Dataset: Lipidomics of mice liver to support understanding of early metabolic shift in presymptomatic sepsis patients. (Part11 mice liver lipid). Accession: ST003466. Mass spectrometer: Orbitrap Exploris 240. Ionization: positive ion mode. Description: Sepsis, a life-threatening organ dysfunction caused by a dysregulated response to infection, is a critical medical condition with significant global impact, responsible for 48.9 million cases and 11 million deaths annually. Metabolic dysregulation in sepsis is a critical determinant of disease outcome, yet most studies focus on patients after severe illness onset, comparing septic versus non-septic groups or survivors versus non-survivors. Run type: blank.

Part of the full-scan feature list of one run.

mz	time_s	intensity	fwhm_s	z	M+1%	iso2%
652.412	33	5.9e4	5	-	-	-
696.437	33	4.6e4	3	1	51	-
245.100	34	2.1e5	5	-	-	-
220.935	34	2.0e5	7	-	-	-
476.307	34	1.9e5	3	-	-	-
560.872	34	1.9e5	3	-	-	-
356.909	34	1.9e5	3	-	-	-
520.333	34	1.6e5	3	-	-	-
628.859	34	1.6e5	2	-	-	-
486.867	34	1.5e5	6	-	-	-
278.893	34	1.3e5	6	-	-	-
564.359	34	1.2e5	4	-	-	-
608.386	34	9.4e4	4	-	-	-
267.132	34	7.4e4	3	-	-	-
216.923	34	7.2e4	3	-	-	-
758.817	34	6.7e4	2	-	-	-
412.210	34	6.6e4	3	-	-	-
420.885	34	6.5e4	2	-	-	-
482.855	34	6.4e4	3	-	-	-
301.141	34	6.2e4	7	-	-	-
235.119	34	5.6e4	3	-	-	-
346.880	34	5.3e4	4	-	-	-
550.843	34	4.9e4	3	-	-	-
255.157	34	4.7e4	8	-	-	-
322.210	34	4.7e4	3	-	-	-
344.228	34	1.8e5	4	-	-	-
554.855	34	1.3e5	3	-	-	-
327.201	34	1.2e5	5	-	-	-
261.131	34	1.1e5	3	-	-	-
622.842	34	9.5e4	3	-	-	-
300.202	34	8.5e4	3	-	-	-
690.829	34	7.4e4	3	-	-	-
362.866	34	6.6e4	5	-	-	-
272.944	34	6.5e4	4	-	-	-
414.868	34	6.0e4	3	-	-	-
304.896	35	6.7e4	12	-	-	-
210.110	35	6.3e4	3	-	-	-
418.880	36	1.7e5	8	-	-	-
325.249	36	1.5e5	2	-	-	-
311.233	36	1.1e5	3	-	-	-
